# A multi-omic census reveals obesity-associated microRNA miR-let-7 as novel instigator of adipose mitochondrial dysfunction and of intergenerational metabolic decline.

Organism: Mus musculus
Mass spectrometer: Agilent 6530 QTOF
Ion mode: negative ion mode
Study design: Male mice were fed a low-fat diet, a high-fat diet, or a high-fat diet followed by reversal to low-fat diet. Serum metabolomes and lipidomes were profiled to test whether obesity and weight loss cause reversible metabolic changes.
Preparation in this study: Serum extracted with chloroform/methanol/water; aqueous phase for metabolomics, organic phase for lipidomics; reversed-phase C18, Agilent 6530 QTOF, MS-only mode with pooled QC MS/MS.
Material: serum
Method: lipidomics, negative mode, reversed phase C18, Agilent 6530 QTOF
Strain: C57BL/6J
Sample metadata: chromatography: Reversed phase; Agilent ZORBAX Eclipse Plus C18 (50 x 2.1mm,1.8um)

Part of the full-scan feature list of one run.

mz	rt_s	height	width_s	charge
337.220	130	1.2e3	3	-
441.257	130	1.1e3	13	-
203.032	130	1.1e3	5	-
384.314	131	1.9e3	10	-
195.087	131	1.3e3	9	-
269.094	131	1.1e3	7	-
101.005	131	1.8e3	7	-
448.179	131	1.2e3	17	-
596.390	132	1.2e3	5	1
146.974	133	1.6e3	12	-
217.126	134	2.3e3	4	-
299.261	135	2.9e3	7	1
221.014	135	1.4e3	5	-
234.979	135	1.4e3	53	-
283.043	137	1.1e3	3	-
478.988	137	1.1e3	16	-
413.197	137	1.2e3	5	-
423.150	138	1.9e3	58	-
435.206	138	1.3e3	5	-
146.974	138	1.3e3	11	-
375.188	138	1.1e3	10	-
233.031	139	1.8e3	25	-
118.973	139	1.3e3	27	-
302.224	139	1.6e3	11	-
197.051	139	1.5e3	3	-
555.337	139	1.1e3	11	1
219.008	140	1.5e3	14	-
449.165	140	1.1e3	10	-
383.225	141	1.7e3	10	1
265.214	141	1.4e3	10	-
309.183	142	2.9e3	4	-
596.394	142	2.8e3	9	-
435.200	142	1.4e3	5	-
101.005	142	2.1e3	9	-
377.100	143	1.1e3	2	-
221.013	143	1.5e3	11	-
430.159	144	1.5e3	65	-
195.089	144	1.5e3	6	-
651.201	144	1.1e3	7	-
553.423	145	1.2e3	6	1
378.102	145	1.1e3	19	-
775.435	145	2.6e3	6	1
349.209	145	2.1e3	8	-
1174.216	145	2.0e3	8	1
468.310	145	1.5e3	7	-
523.257	145	1.2e3	9	-
597.395	145	1.2e3	12	-
663.234	146	2.6e3	8	1
687.413	146	2.4e3	5	1
321.208	146	2.2e3	9	-
639.402	146	2.1e3	9	1
395.242	146	1.7e3	5	-
475.205	146	1.5e3	4	-
594.348	146	1.4e3	7	-
745.237	146	1.3e3	11	-
605.410	146	1.3e3	5	-
857.437	146	1.3e3	6	1
477.243	146	1.2e3	8	-
485.212	146	1.2e3	9	-
420.208	146	1.1e3	8	-
550.289	146	2.1e3	9	-
851.423	146	1.9e3	6	1
403.206	146	1.6e3	6	-
629.313	146	1.6e3	9	-
477.236	146	1.4e3	5	-
393.259	146	1.3e3	7	-
471.197	147	2.3e3	7	1
739.219	147	2.1e3	8	1
769.418	147	2.0e3	5	1
433.203	147	2.0e3	8	-
155.004	147	1.6e3	13	-
447.231	147	1.6e3	9	-
741.505	147	1.4e3	7	-
601.279	147	1.1e3	9	-
311.176	147	2.6e3	13	-
577.319	147	1.5e3	9	-
352.213	147	1.4e3	6	-
658.218	147	1.2e3	6	-
887.629	147	1.1e3	5	-
280.982	147	1.0e3	26	-
256.237	148	2.9e3	15	-
821.223	148	1.6e3	9	1
146.978	148	1.2e3	6	-
171.099	148	1.1e3	7	-
733.206	148	1.1e3	11	-
283.040	148	1.4e3	8	-
197.052	149	1.7e3	24	-
401.137	149	1.6e3	31	-
155.009	149	1.4e3	3	-
209.008	149	1.3e3	24	-
283.035	149	1.3e3	4	-
403.127	149	1.1e3	4	-
217.123	150	2.0e3	4	-
475.212	150	1.7e3	11	-
441.249	150	1.6e3	7	-
195.085	150	1.2e3	3	-
181.074	150	2.0e3	4	-
225.007	150	1.8e3	8	-
359.001	150	1.4e3	43	-
381.233	151	1.1e3	11	-
